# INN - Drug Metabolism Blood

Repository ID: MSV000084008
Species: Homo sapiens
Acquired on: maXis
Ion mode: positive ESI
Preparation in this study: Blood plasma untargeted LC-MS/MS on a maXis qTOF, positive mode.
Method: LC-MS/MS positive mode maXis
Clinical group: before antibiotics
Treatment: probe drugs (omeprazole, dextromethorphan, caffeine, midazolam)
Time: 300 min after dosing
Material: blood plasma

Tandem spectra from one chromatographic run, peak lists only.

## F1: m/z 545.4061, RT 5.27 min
mz: [119.090, 207.069, 208.041, 268.968, 421.118, 483.088, 507.441, 525.456, 531.277, 545.407]
i: [174, 75, 85, 82, 90, 66, 82, 68, 71, 999]

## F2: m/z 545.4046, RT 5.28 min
mz: [222.088, 247.125, 299.141, 381.335, 429.275, 524.911, 529.386, 542.358, 543.399, 545.406]
i: [119, 113, 101, 107, 110, 175, 137, 119, 122, 999]

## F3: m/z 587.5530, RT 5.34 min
mz: [135.118, 247.023, 311.296, 392.815, 443.203, 445.326, 517.295, 572.456, 585.411, 587.547]
i: [61, 59, 51, 75, 52, 64, 64, 52, 105, 999]

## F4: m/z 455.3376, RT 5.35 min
mz: [220.874, 285.811, 302.858, 305.246, 334.805, 377.342, 391.370, 417.375, 419.371, 455.335]
i: [116, 130, 141, 152, 141, 135, 158, 121, 141, 999]

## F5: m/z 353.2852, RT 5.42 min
mz: [77.005, 159.000, 179.071, 189.011, 313.176, 313.294, 331.182, 331.305, 349.191, 351.316]
i: [415, 399, 335, 362, 457, 393, 537, 999, 457, 409]

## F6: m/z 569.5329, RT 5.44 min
mz: [282.277, 283.285, 295.283, 314.755, 317.254, 318.269, 551.519, 552.543, 566.575, 569.534]
i: [25, 22, 29, 26, 27, 21, 33, 29, 28, 999]

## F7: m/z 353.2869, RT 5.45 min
mz: [77.004, 147.085, 217.275, 271.242, 313.295, 314.293, 331.180, 331.304, 337.321, 353.284]
i: [315, 141, 114, 137, 223, 121, 190, 999, 118, 600]

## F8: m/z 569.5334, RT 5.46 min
mz: [283.272, 295.293, 310.323, 311.305, 327.339, 526.322, 551.525, 566.558, 566.591, 569.532]
i: [31, 28, 45, 66, 33, 29, 63, 54, 46, 999]

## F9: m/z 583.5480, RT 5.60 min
mz: [229.033, 241.097, 270.056, 299.133, 300.135, 382.315, 540.170, 565.425, 581.362, 583.547]
i: [98, 146, 98, 107, 101, 113, 98, 146, 196, 999]

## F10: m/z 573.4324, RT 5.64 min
mz: [245.232, 289.087, 367.267, 384.770, 437.366, 470.445, 517.471, 529.355, 548.305, 573.434]
i: [149, 186, 149, 125, 122, 156, 139, 129, 115, 999]

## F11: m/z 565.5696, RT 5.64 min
mz: [282.281, 299.307, 309.332, 310.312, 311.314, 327.338, 328.339, 388.222, 563.431, 565.576]
i: [851, 349, 466, 999, 204, 413, 173, 134, 165, 589]

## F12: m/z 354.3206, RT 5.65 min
mz: [75.024, 77.006, 113.080, 148.085, 295.286, 313.293, 331.306, 349.310, 352.360, 354.322]
i: [86, 86, 141, 83, 137, 445, 999, 87, 87, 280]

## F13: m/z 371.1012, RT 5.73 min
mz: [91.062, 111.116, 184.891, 191.977, 285.010, 324.324, 325.332, 357.064, 358.054, 369.384]
i: [91, 89, 78, 78, 112, 476, 199, 98, 75, 999]

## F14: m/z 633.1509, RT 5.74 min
mz: [227.119, 268.995, 329.238, 355.065, 359.027, 372.096, 373.101, 375.112, 630.409, 633.153]
i: [39, 46, 42, 50, 40, 51, 71, 67, 40, 999]

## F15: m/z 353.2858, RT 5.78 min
mz: [117.072, 125.132, 127.093, 141.130, 151.152, 197.172, 253.210, 313.292, 331.305, 351.219]
i: [999, 306, 734, 479, 306, 357, 306, 428, 867, 449]

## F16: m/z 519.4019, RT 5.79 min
mz: [239.164, 240.165, 241.169, 303.191, 303.235, 304.229, 459.388, 517.319, 517.387, 519.401]
i: [999, 75, 46, 37, 203, 44, 41, 35, 101, 779]

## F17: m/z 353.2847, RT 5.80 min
mz: [99.061, 113.079, 184.886, 263.161, 295.296, 322.089, 331.309, 332.304, 351.172, 353.286]
i: [48, 36, 44, 36, 55, 39, 170, 41, 103, 999]

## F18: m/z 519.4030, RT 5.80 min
mz: [237.149, 239.163, 240.163, 296.170, 303.227, 304.245, 305.234, 363.962, 517.370, 519.402]
i: [59, 999, 66, 33, 117, 54, 28, 30, 34, 610]

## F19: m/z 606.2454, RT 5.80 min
mz: [277.136, 308.114, 309.120, 310.127, 311.127, 321.120, 489.232, 533.213, 603.318, 606.241]
i: [123, 205, 825, 207, 78, 331, 77, 101, 163, 999]

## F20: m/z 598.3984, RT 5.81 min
mz: [117.095, 133.081, 236.889, 290.166, 299.134, 461.253, 587.920, 595.438, 596.427, 598.399]
i: [34, 30, 30, 29, 28, 28, 47, 62, 82, 999]

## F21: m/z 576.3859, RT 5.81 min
mz: [155.179, 243.090, 303.847, 399.275, 532.227, 565.405, 573.524, 574.302, 574.434, 576.385]
i: [69, 51, 54, 64, 57, 92, 67, 138, 82, 999]

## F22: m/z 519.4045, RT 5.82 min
mz: [190.914, 239.161, 347.242, 372.965, 373.336, 381.228, 477.148, 487.423, 517.392, 519.411]
i: [109, 394, 152, 112, 109, 115, 124, 121, 189, 999]

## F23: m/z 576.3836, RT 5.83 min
mz: [149.134, 150.131, 222.153, 229.140, 253.197, 273.099, 358.768, 515.115, 573.448, 576.384]
i: [34, 26, 25, 33, 27, 27, 32, 25, 72, 999]

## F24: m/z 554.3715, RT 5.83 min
mz: [116.090, 119.089, 133.088, 253.078, 254.144, 285.817, 486.991, 515.418, 551.628, 554.372]
i: [39, 52, 44, 38, 39, 42, 40, 44, 346, 999]

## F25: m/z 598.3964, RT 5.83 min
mz: [190.909, 243.175, 307.936, 392.370, 419.406, 493.326, 556.398, 561.497, 595.916, 598.398]
i: [129, 154, 129, 138, 141, 145, 170, 160, 132, 999]

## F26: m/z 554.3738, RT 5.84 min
mz: [80.948, 188.107, 190.905, 299.127, 550.221, 551.628, 551.904, 552.383, 552.644, 554.373]
i: [50, 47, 30, 40, 33, 224, 33, 36, 47, 999]

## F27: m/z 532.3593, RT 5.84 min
mz: [151.073, 188.105, 254.143, 280.868, 411.698, 431.249, 471.796, 475.293, 493.320, 532.359]
i: [62, 92, 58, 57, 45, 60, 59, 57, 47, 999]

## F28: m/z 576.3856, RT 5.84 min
mz: [162.908, 242.042, 274.248, 319.215, 468.889, 535.137, 537.324, 573.506, 574.418, 576.394]
i: [100, 81, 81, 79, 84, 119, 90, 109, 103, 999]

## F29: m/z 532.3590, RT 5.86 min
mz: [95.088, 133.086, 177.115, 192.957, 362.852, 471.783, 521.379, 529.275, 529.339, 532.358]
i: [51, 69, 42, 52, 48, 44, 47, 43, 43, 999]

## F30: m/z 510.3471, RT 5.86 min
mz: [80.948, 123.035, 140.155, 231.189, 257.061, 284.819, 373.229, 459.423, 490.802, 510.347]
i: [126, 76, 85, 91, 76, 93, 78, 95, 126, 999]
